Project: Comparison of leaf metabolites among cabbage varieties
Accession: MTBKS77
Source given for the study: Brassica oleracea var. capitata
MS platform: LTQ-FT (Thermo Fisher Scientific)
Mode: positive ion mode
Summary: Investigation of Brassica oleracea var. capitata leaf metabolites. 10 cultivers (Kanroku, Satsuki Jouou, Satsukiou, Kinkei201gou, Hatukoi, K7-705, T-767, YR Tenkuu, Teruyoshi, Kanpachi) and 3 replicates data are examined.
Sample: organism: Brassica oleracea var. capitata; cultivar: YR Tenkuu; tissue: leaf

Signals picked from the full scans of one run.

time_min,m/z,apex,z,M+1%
23.18,812.419,1.1e4,-,-
23.18,143.118,7.9e3,-,-
23.18,579.269,5.4e3,-,-
23.22,726.361,1.1e4,-,-
23.27,381.035,2.4e4,-,-
23.27,1495.824,1.9e4,-,-
23.27,308.000,1.5e4,-,-
23.27,294.263,1.0e4,-,-
23.29,1363.513,2.1e4,-,-
23.29,391.284,1.1e4,-,-
23.33,532.166,2.8e4,-,-
23.36,1107.367,2.8e4,-,-
23.36,391.043,2.5e4,-,-
23.36,224.185,1.9e4,-,-
23.38,353.126,3.0e4,-,-
23.41,336.105,3.1e4,-,-
23.41,336.100,2.6e4,-,-
23.41,713.136,2.4e4,-,-
23.41,811.902,1.6e4,-,-
23.41,551.853,1.1e4,-,-
23.41,353.141,8.1e3,-,-
23.44,408.071,2.0e4,-,-
23.44,377.032,1.4e4,-,-
23.44,1119.766,8.8e3,-,-
23.53,236.185,9.6e3,-,-
23.53,195.087,8.0e3,-,-
23.56,1102.739,6.9e3,-,-
23.59,223.490,9.9e3,-,-
23.59,1101.765,8.7e3,-,-
23.63,492.206,3.5e4,-,-
23.63,1104.704,1.2e4,-,-
23.66,385.160,1.2e4,-,-
23.71,249.206,1.3e4,-,-
23.74,1147.756,1.4e4,-,-
23.74,142.097,9.3e3,-,-
23.74,376.020,6.5e3,-,-
23.82,446.132,2.6e4,-,-
23.82,551.351,2.2e4,-,-
23.82,382.029,1.8e4,-,-
23.82,198.185,1.5e4,-,-
23.85,727.362,1.3e4,-,-
23.85,282.279,6.8e3,-,-
23.94,380.036,1.5e4,-,-
24.04,470.356,2.7e4,-,-
24.04,249.206,1.6e4,-,-
24.04,239.211,1.3e4,-,-
24.04,772.250,1.2e4,-,-
24.04,811.880,5.5e3,-,-
24.07,381.035,2.4e4,-,-
24.20,1146.753,2.4e4,-,-
24.20,224.185,2.0e4,-,-
24.23,308.000,1.8e4,-,-
24.23,198.185,1.2e4,-,-
24.23,1118.764,1.0e4,-,-
24.26,382.029,2.3e4,-,-
24.26,249.206,1.4e4,-,-
24.26,493.116,1.3e4,-,-
24.26,1102.622,9.3e3,-,-
24.30,611.262,4.7e3,-,-
24.38,540.593,1.1e4,-,-
24.42,224.185,1.7e4,-,-
24.42,142.097,8.9e3,-,-
24.49,294.263,8.7e3,-,-
24.49,551.330,4.7e3,-,-
24.52,380.040,1.2e4,-,-
24.52,811.877,1.0e4,-,-
24.56,249.206,1.7e4,-,-
24.61,224.185,1.3e4,-,-
24.61,377.046,7.9e3,-,-
24.61,1119.768,5.2e3,-,-
24.64,812.417,1.1e4,-,-
24.64,1104.703,9.6e3,-,-
24.68,563.175,1.8e4,-,-
24.68,309.997,1.4e4,-,-
24.71,195.087,1.1e4,-,-
24.71,834.407,8.7e3,-,-
24.75,380.038,1.5e4,-,-
24.75,308.000,1.4e4,-,-
24.75,609.242,6.3e3,-,-
24.78,359.747,1.1e4,-,-
24.83,611.263,8.5e3,-,-
24.83,540.927,7.0e3,-,-
24.87,610.273,2.0e4,-,-
24.87,376.019,6.3e3,-,-
24.90,381.035,2.9e4,-,-
24.90,612.289,1.2e4,-,-
24.90,1132.738,1.1e4,-,-
24.97,607.264,1.8e4,-,-
25.06,198.185,1.3e4,-,-
25.09,224.185,1.4e4,-,-
25.09,469.347,9.7e3,-,-
25.13,249.206,1.8e4,-,-
25.13,142.097,1.1e4,-,-
25.16,493.116,1.2e4,-,-
25.16,469.339,9.2e3,-,-
25.20,978.263,3.4e4,1,56
25.20,607.264,1.7e4,-,-
25.20,241.074,1.0e4,-,-
25.23,978.296,1.8e4,-,-
25.23,625.275,1.7e4,-,-
25.23,223.487,1.3e4,-,-
25.23,199.029,9.0e3,-,-
25.23,541.270,6.2e3,-,-
25.28,308.000,1.4e4,-,-
25.31,381.035,2.3e4,-,-
25.31,223.489,1.5e4,-,-
25.31,378.018,7.5e3,-,-
25.38,611.261,5.8e3,-,-
25.41,811.400,2.8e4,-,-
25.41,1495.833,1.7e4,-,-
25.45,380.038,1.6e4,-,-
25.45,308.000,1.5e4,-,-
25.45,635.271,1.4e4,-,-
25.50,235.185,1.1e4,-,-
25.53,381.035,2.5e4,-,-
25.53,812.419,1.1e4,-,-
25.57,249.206,1.7e4,-,-
25.57,811.901,1.6e4,-,-
25.57,1124.600,8.5e3,-,-
25.57,811.878,5.9e3,-,-
25.60,224.185,1.7e4,-,-
25.60,379.043,8.3e3,-,-
25.60,726.345,6.9e3,-,-
25.63,391.284,9.6e3,-,-
25.66,470.356,2.5e4,-,-
25.66,493.116,2.2e4,-,-
25.66,143.118,9.9e3,-,-
25.66,1119.767,5.2e3,-,-
25.72,610.296,1.5e4,-,-
25.72,269.813,1.2e4,-,-
25.72,215.849,1.1e4,-,-
25.79,380.038,1.3e4,-,-
25.79,1104.706,1.0e4,-,-
25.79,377.048,6.2e3,-,-
25.82,381.035,2.6e4,-,-
25.82,539.616,1.5e4,-,-
25.82,308.000,1.2e4,-,-
25.86,541.280,2.2e4,-,-
25.86,236.185,1.0e4,-,-
25.86,215.849,1.0e4,-,-
25.89,611.277,9.1e3,-,-
25.98,195.087,1.3e4,-,-
25.98,142.097,9.1e3,-,-
25.98,810.955,8.1e3,-,-
25.98,609.235,5.4e3,-,-
26.01,308.000,1.5e4,-,-
26.08,811.439,6.4e3,-,-
26.08,241.074,6.4e3,-,-
26.12,249.206,1.6e4,-,-
26.12,224.185,1.6e4,-,-
26.12,391.284,7.5e3,-,-
26.17,381.035,2.4e4,-,-
26.27,470.356,2.6e4,-,-
26.27,1146.753,2.1e4,-,-
26.31,609.235,9.6e3,-,-
26.34,224.185,1.9e4,-,-
26.34,540.593,9.6e3,-,-
26.40,249.206,1.4e4,-,-
26.40,1118.764,9.8e3,-,-
26.40,377.046,9.4e3,-,-
26.40,236.177,5.8e3,-,-
26.43,382.029,2.2e4,-,-
26.46,1121.730,1.6e4,-,-
26.46,495.113,1.1e4,-,-
26.50,224.185,3.6e4,-,-
26.50,381.035,2.9e4,-,-
26.50,143.118,8.9e3,-,-
26.53,235.169,4.4e3,-,-
26.57,382.029,2.6e4,-,-
26.62,308.000,1.3e4,-,-
26.65,1132.738,1.0e4,-,-
26.69,199.029,1.5e4,-,-
26.69,239.212,1.3e4,-,-
26.72,978.322,3.3e4,-,-
26.72,381.035,2.7e4,-,-
26.72,470.356,2.5e4,-,-
26.72,608.267,8.7e3,-,-
26.76,811.877,1.1e4,-,-
26.76,834.407,9.7e3,-,-
26.76,540.604,8.0e3,-,-
26.79,241.074,1.2e4,-,-
26.84,308.000,1.2e4,-,-
26.84,812.418,1.2e4,-,-
26.84,223.490,1.0e4,-,-
26.84,612.289,9.6e3,-,-
26.84,223.488,7.9e3,-,-
26.84,101.071,6.3e3,-,-
26.88,1120.644,6.7e3,-,-
26.91,1119.765,8.7e3,-,-
26.91,540.927,6.1e3,-,-
26.95,309.997,1.4e4,-,-
26.98,541.281,2.3e4,-,-
26.98,818.913,2.2e4,-,-
27.02,610.305,8.7e3,-,-
27.02,235.185,7.2e3,-,-
27.07,224.185,1.5e4,-,-
27.07,1101.736,9.8e3,-,-
27.07,811.439,9.1e3,-,-
27.10,470.356,2.7e4,-,-
27.10,495.114,1.9e4,-,-
